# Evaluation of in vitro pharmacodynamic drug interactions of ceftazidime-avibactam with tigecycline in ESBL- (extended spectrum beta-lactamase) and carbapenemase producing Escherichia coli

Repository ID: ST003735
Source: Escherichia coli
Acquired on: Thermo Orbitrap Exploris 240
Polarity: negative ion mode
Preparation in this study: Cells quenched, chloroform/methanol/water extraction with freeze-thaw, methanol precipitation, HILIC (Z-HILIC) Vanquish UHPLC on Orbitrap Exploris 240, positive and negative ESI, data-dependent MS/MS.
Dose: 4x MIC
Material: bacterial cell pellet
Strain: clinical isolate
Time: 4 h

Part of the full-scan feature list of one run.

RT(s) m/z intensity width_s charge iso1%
146 309.1710 3.3e5 14 1 24
146 107.0365 3.1e5 7 - -
146 132.0569 2.0e5 7 - -
146 130.0413 1.6e5 7 - -
146 120.0569 1.4e5 9 - -
146 118.0413 1.3e5 5 - -
146 131.0365 1.3e5 6 - -
146 329.0858 1.3e5 11 1 12
146 123.0566 1.1e5 7 - -
146 105.0460 9.2e4 5 - -
146 136.0518 9.0e4 7 - -
146 84.9513 1.0e6 7 - -
147 73.0296 9.7e5 17 - -
147 167.9320 3.6e5 7 - -
147 136.8634 1.2e5 4 - -
147 188.8978 1.2e5 4 - -
147 304.0636 9.6e4 11 - -
148 61.0182 2.1e6 3 - -
148 169.9291 1.2e5 7 - -
149 155.0020 4.7e5 18 - -
151 229.1560 1.6e6 6 - -
151 141.0171 1.3e6 7 - -
151 146.9662 6.7e5 6 - -
151 136.8634 1.2e5 6 - -
152 374.1730 1.8e5 9 1 19
153 83.0252 8.4e5 5 - -
153 133.9920 2.7e5 9 - -
153 124.0518 2.1e5 4 - -
153 171.0680 1.7e5 4 1 8
153 157.0523 1.1e5 4 - -
153 186.0788 1.1e5 4 - -
153 159.0680 1.1e5 3 - -
153 163.0628 1.0e5 4 - -
153 167.8370 1.0e5 11 - -
154 107.0365 2.8e5 3 - -
154 145.0522 2.3e5 3 - -
154 132.0569 2.2e5 3 - -
154 130.0413 1.3e5 3 - -
154 133.0522 1.2e5 3 - -
154 65.9986 1.0e5 4 - -
154 148.0519 9.7e4 3 - -
154 110.0362 8.9e4 5 - -
156 61.0182 2.0e6 3 - -
156 146.9662 7.4e5 6 - -
156 156.9911 3.1e5 29 - -
157 73.0296 1.1e6 10 - -
157 60.0195 9.5e4 4 - -
158 121.0297 2.4e5 26 - -
158 241.9966 1.2e5 8 2 20
159 145.0523 8.5e4 3 - -
159 263.1404 4.5e5 9 1 14
159 202.1088 1.5e5 12 - -
159 136.8634 1.2e5 7 - -
159 94.9951 1.1e5 9 - -
160 132.8681 4.7e5 10 - -
160 185.0821 8.8e4 16 - -
161 121.0297 4.1e5 3 - -
161 171.0679 1.2e5 2 - -
161 141.0171 1.3e6 21 - -
162 61.0182 2.1e6 2 - -
162 392.2200 1.2e5 9 1 25
163 155.0020 4.4e5 7 - -
163 136.8634 1.1e5 3 - -
163 121.0297 6.0e5 3 - -
163 261.1281 3.2e5 9 - -
163 404.1878 1.2e5 11 1 19
164 61.0182 2.1e6 5 - -
164 106.0412 1.5e6 4 - -
164 171.0680 1.3e5 5 - -
164 159.0679 9.0e4 3 - -
165 279.0392 1.6e6 9 1 10
165 73.0296 1.1e6 7 - -
165 376.1653 4.4e5 10 1 20
166 340.1884 2.2e6 10 1 17
166 306.0583 2.1e6 10 1 9
166 243.0625 1.5e6 9 1 9
166 403.1843 7.8e5 11 - -
166 379.1017 1.3e5 7 1 19
166 192.9901 1.0e5 13 - -
166 186.0789 8.9e4 11 - -
166 121.0297 7.0e5 8 1 7
167 65.0146 5.7e5 14 - -
167 309.0260 1.8e5 9 1 12
167 217.0346 1.6e5 12 - -
168 293.0520 4.1e5 9 1 12
168 83.0252 7.6e5 7 - -
168 145.0523 1.9e5 4 - -
168 107.0365 1.8e5 4 - -
168 132.0569 1.4e5 4 - -
168 118.0413 1.0e5 4 - -
168 130.0413 9.0e4 4 - -
168 136.0285 8.8e4 9 - -
169 146.9662 7.2e5 9 - -
169 299.1152 1.9e5 10 1 22
169 362.1114 1.3e5 9 1 17
170 220.0091 3.1e5 13 - -
170 136.8634 1.4e5 7 - -
171 314.2090 7.4e5 9 1 17
171 377.2050 1.8e5 9 1 18
171 132.8681 4.7e5 7 - -
171 115.0039 2.2e5 19 1 4
173 136.9915 8.7e4 14 - -
174 61.0182 2.0e6 2 - -
174 101.0246 4.3e5 13 - -
175 110.9759 2.4e5 9 - -
175 124.0518 1.5e5 5 - -
175 318.1497 1.4e5 9 1 15
175 132.0570 1.2e5 3 - -
175 145.0523 1.2e5 3 - -
176 146.9662 8.2e5 5 - -
176 65.0146 5.3e5 4 - -
176 107.0446 9.1e4 5 - -
178 61.0182 2.0e6 3 - -
178 170.8335 1.6e5 16 - -
178 327.1354 1.4e5 11 1 27
179 141.0172 1.3e6 9 - -
179 172.0982 1.9e5 10 1 11
179 168.8365 1.0e5 14 - -
179 136.8635 9.6e4 4 - -
180 129.0196 1.7e5 18 - -
180 251.0789 1.1e5 11 1 16
180 171.0680 1.8e5 2 - -
180 149.0280 1.4e5 31 1 10
180 186.0789 1.1e5 2 - -
180 159.0680 1.0e5 2 - -
180 163.0629 9.8e4 2 - -
180 198.0788 9.7e4 2 - -
180 157.0524 9.3e4 2 - -
181 132.8682 3.4e5 6 - -
181 314.1338 1.2e5 13 1 10
183 83.0252 6.8e5 13 - -
183 65.0146 4.8e5 3 - -
183 311.1593 1.3e5 14 - -
183 107.0365 1.2e5 3 - -
185 61.0182 2.1e6 4 - -
185 146.9662 1.6e6 7 - -
186 65.0146 4.7e5 5 - -
186 107.0365 1.4e5 2 - -
186 145.0522 1.1e5 3 - -
188 146.9662 1.8e6 3 - -
188 65.0146 3.1e5 5 - -
188 304.1153 1.8e5 16 - -
188 155.0020 4.4e5 4 - -
188 180.9238 1.2e5 43 - -
188 197.8525 1.1e5 13 - -
189 217.8785 1.4e5 9 - -
189 136.8634 1.1e5 14 - -
189 209.9493 1.5e6 7 1 12
189 132.8681 4.1e5 12 - -
189 162.9402 9.9e4 10 - -
190 61.0182 2.1e6 8 - -
190 146.9662 1.9e6 3 - -
190 244.8974 5.8e5 6 - -
190 195.8555 1.1e5 13 - -
191 83.0252 1.0e6 3 - -
191 65.0146 6.4e5 12 - -
191 109.0409 3.7e5 3 - -
191 107.0364 2.9e5 3 - -
191 145.0522 2.2e5 3 - -
191 124.0518 2.1e5 3 - -
191 243.8996 1.9e5 6 - -
191 107.0446 1.8e5 3 - -
191 132.0569 1.7e5 3 - -
191 92.0255 1.4e5 3 - -
191 130.0412 1.4e5 3 - -
191 163.0628 1.3e5 3 - -
191 133.0522 1.2e5 3 - -
191 118.0412 1.0e5 3 - -
191 65.9986 9.5e4 3 - -
191 159.0679 9.2e4 3 - -
191 157.0524 8.7e4 3 - -
191 134.0362 8.6e4 3 - -
191 221.8749 8.6e4 7 - -
191 131.0365 8.5e4 3 - -
191 61.0181 2.0e6 4 - -
191 330.2039 3.5e5 30 - -
193 61.0182 2.0e6 4 - -
193 106.0412 1.2e6 6 - -
195 340.2247 3.2e5 13 1 21
195 156.9911 3.1e5 25 - -
195 153.0196 8.6e4 16 - -
196 106.0412 2.1e6 9 1 6
196 167.8369 1.2e5 10 - -
197 129.0559 4.2e5 16 1 8
197 132.8681 3.8e5 9 - -
198 169.8339 1.2e5 21 - -
198 136.8634 1.1e5 3 - -
198 83.0252 6.4e5 6 - -
198 155.0020 4.9e5 18 - -
199 179.0384 1.1e5 9 - -
199 141.0171 1.3e6 26 - -
202 99.0089 5.1e5 14 1 5
203 131.0352 2.3e5 14 - -
204 146.9662 8.4e5 6 - -
204 83.0252 6.0e5 6 - -
205 106.0412 1.4e6 4 - -
205 293.1510 6.5e5 15 1 16
205 208.9349 9.7e4 26 - -
206 61.0182 1.9e6 3 - -
206 136.8634 8.9e4 12 - -
206 275.1040 3.7e5 13 - -
208 73.0296 1.0e6 7 - -
208 65.0146 4.7e5 5 - -
208 247.1124 2.5e5 13 1 12
208 107.0446 1.2e5 2 - -
208 130.0413 1.0e5 3 - -
208 167.8369 1.1e5 4 - -
209 232.9249 9.7e4 40 - -
210 146.9662 6.8e5 8 - -
210 179.0384 1.3e5 50 - -
211 151.0264 7.7e5 4 - -
211 145.0522 1.6e5 4 - -
212 171.0680 1.4e5 3 - -
213 73.0296 1.1e6 6 - -
213 83.0252 7.2e5 13 - -
213 107.0365 2.0e5 4 - -
213 186.0788 1.4e5 3 - -
213 163.0629 1.2e5 3 - -
213 159.0680 1.1e5 3 - -
214 325.1661 1.4e5 18 - -
215 155.0020 5.1e5 9 - -
216 61.0182 2.1e6 12 - -
216 73.0296 1.1e6 3 - -
218 61.0182 2.1e6 3 - -
219 132.8681 3.9e5 19 - -
219 136.8634 8.8e4 27 - -
220 61.0182 2.1e6 5 - -
220 87.0089 8.4e5 12 - -
221 106.0412 1.1e6 3 - -
222 73.0296 1.1e6 4 - -
223 109.0409 2.6e5 4 - -
223 107.0364 2.1e5 3 - -
223 145.0522 1.6e5 3 - -
223 132.0569 1.3e5 4 - -
223 107.0446 1.3e5 4 - -
223 133.0522 1.1e5 4 - -
223 130.0413 9.8e4 4 - -
223 118.0412 9.0e4 3 - -
224 61.0182 2.1e6 3 - -
224 83.0252 8.8e5 6 - -
224 124.0518 1.9e5 4 - -
224 163.0628 1.1e5 3 - -
224 65.9986 9.6e4 7 - -
225 242.1229 4.1e5 15 1 7
225 169.0621 1.0e5 24 - -
226 73.0296 1.1e6 3 - -
226 155.0019 4.6e5 3 - -
227 304.1153 3.8e5 13 1 10
227 250.9516 1.5e5 22 - -
229 108.0205 1.3e5 21 - -
229 152.0234 8.9e4 21 - -
229 61.0182 2.0e6 3 - -
229 214.0220 3.4e5 23 - -
229 325.0419 1.9e5 17 - -
230 155.0019 4.8e5 4 - -
230 236.0040 2.3e5 23 - -
230 65.0146 8.1e5 9 - -
230 83.0252 8.0e5 8 - -
230 145.0522 2.5e5 3 - -
230 107.0364 2.4e5 4 - -
230 132.0569 1.7e5 4 - -
230 120.0569 1.7e5 3 - -
230 130.0412 1.5e5 3 - -
230 171.0679 1.5e5 3 - -
230 157.0522 1.3e5 3 - -
230 131.0365 1.3e5 3 - -
230 133.0522 1.3e5 3 - -
230 159.0679 1.2e5 3 - -
230 186.0788 1.1e5 3 - -
230 148.0519 9.4e4 3 - -
230 105.0460 9.4e4 3 - -
231 193.0733 1.0e5 18 - -
232 61.0183 2.0e6 3 - -
232 170.0920 7.1e5 7 - -
232 348.1604 4.8e5 15 - -
233 145.0522 1.0e5 3 - -
234 87.0088 2.0e6 3 - -
234 215.1403 4.6e5 17 1 12
234 155.0020 4.6e5 13 - -
237 133.0522 9.8e4 6 - -
237 163.0629 8.5e4 9 - -
238 145.0522 1.1e5 2 - -
239 117.0559 1.1e5 25 - -
239 171.0679 1.8e5 6 - -
239 186.0788 1.4e5 6 - -
239 159.0680 1.1e5 6 - -
239 213.0897 9.8e4 4 - -
239 198.0788 9.1e4 4 - -
240 73.0296 1.1e6 7 - -
241 61.0182 2.1e6 3 - -
241 164.0720 3.2e5 11 - -
241 326.2089 3.6e5 18 1 18
242 61.0181 2.0e6 4 - -
242 61.0182 2.0e6 4 - -
243 317.1914 9.7e4 16 - -
244 155.0020 4.6e5 2 - -
244 145.0521 1.6e5 3 - -
244 159.0678 8.9e4 3 - -
244 171.9866 1.2e5 23 - -
245 61.0182 2.0e6 6 - -
245 316.1881 5.9e5 17 - -
247 107.0364 2.9e5 4 - -
247 131.0365 9.6e4 4 - -
248 145.0522 1.9e5 4 - -
248 132.0569 1.7e5 4 - -
248 130.0412 1.1e5 7 - -
248 169.0121 1.1e5 24 - -
248 212.9809 8.9e4 16 - -
248 83.0252 1.2e6 12 - -
248 133.0522 1.6e5 4 - -
249 197.0070 3.4e5 17 - -
249 73.0296 9.7e5 2 - -
250 130.0875 3.6e5 11 - -
250 147.0664 1.5e5 50 1 9
251 164.0719 5.2e5 9 - -
251 73.0296 9.1e5 10 - -
252 61.0183 2.1e6 2 - -
252 146.9662 9.4e5 19 - -
252 283.0686 1.5e5 17 1 12
253 169.0888 1.0e5 17 - -
254 61.0181 2.0e6 3 - -
254 136.8634 9.1e4 12 - -
255 61.0182 2.1e6 6 - -
255 130.0875 4.6e5 6 - -
256 83.0252 1.2e6 3 - -
256 65.0146 1.0e6 4 - -
256 109.0408 5.3e5 3 - -
256 91.0302 3.9e5 3 - -
256 145.0521 3.3e5 3 - -
256 107.0364 3.3e5 3 - -
256 132.0569 2.9e5 3 - -
256 124.0518 2.7e5 3 - -
256 130.0413 2.2e5 3 - -
256 92.0255 2.0e5 3 - -
256 120.0569 1.9e5 3 - -
256 157.0522 1.8e5 3 - -
256 118.0412 1.6e5 3 - -
256 131.0365 1.6e5 3 - -
256 171.0679 1.6e5 3 - -
256 133.0522 1.4e5 3 - -
256 163.0628 1.4e5 3 - -
256 159.0678 1.3e5 3 - -
256 186.0788 1.2e5 2 - -
256 65.9986 1.2e5 3 - -
256 148.0518 1.2e5 3 - -
256 110.0361 1.1e5 3 - -
256 82.0299 1.1e5 3 - -
256 105.0460 1.1e5 4 - -
256 123.0566 1.1e5 3 - -
256 179.0383 1.1e5 6 - -
256 122.0362 1.1e5 3 - -
256 121.0521 1.0e5 3 - -
256 134.0362 1.0e5 3 - -
256 136.0518 9.6e4 3 - -
256 67.0303 9.1e4 3 - -
256 150.0675 8.6e4 3 - -
256 147.0679 8.6e4 3 - -
257 61.0184 2.0e6 3 - -
258 146.9661 9.1e5 3 - -
259 137.1047 9.0e5 12 - -
259 130.0875 5.9e5 4 - -
259 107.0365 2.1e5 3 - -
259 145.0522 2.1e5 3 - -
259 132.0569 1.5e5 3 - -
259 107.0446 1.4e5 3 - -
259 130.0413 1.1e5 3 - -
259 118.0412 1.1e5 3 - -
259 65.9986 1.0e5 3 - -
259 133.0522 9.3e4 3 - -
260 61.0183 2.0e6 3 - -
260 179.0383 1.2e5 5 - -
261 217.0178 2.0e5 12 - -
263 61.0182 2.1e6 6 - -
263 83.0252 5.8e5 5 - -
263 169.0888 1.4e5 6 - -
264 61.0182 2.0e6 3 - -
264 279.1352 2.9e5 16 - -
264 330.0695 1.6e5 14 1 16
264 130.0875 7.7e5 6 - -
266 83.0252 8.4e5 4 - -
266 65.0146 6.0e5 13 - -
266 109.0409 2.9e5 3 - -
266 107.0364 2.0e5 3 - -
266 145.0522 1.9e5 3 - -
266 124.0518 1.9e5 3 - -
266 171.0679 1.5e5 3 - -
266 107.0445 1.4e5 2 - -
266 229.0984 1.3e5 14 - -
266 132.0569 1.3e5 3 - -
266 163.0628 1.1e5 3 - -
266 157.0522 1.0e5 3 - -
266 159.0679 1.0e5 2 - -
266 186.0788 9.4e4 3 - -
266 118.0412 9.3e4 3 - -
266 133.0521 8.6e4 3 - -
268 137.1047 1.4e6 9 - -
268 60.0173 8.8e4 4 - -
268 61.0181 2.1e6 5 - -
268 132.8680 3.7e5 10 - -
269 156.9911 3.3e5 35 - -
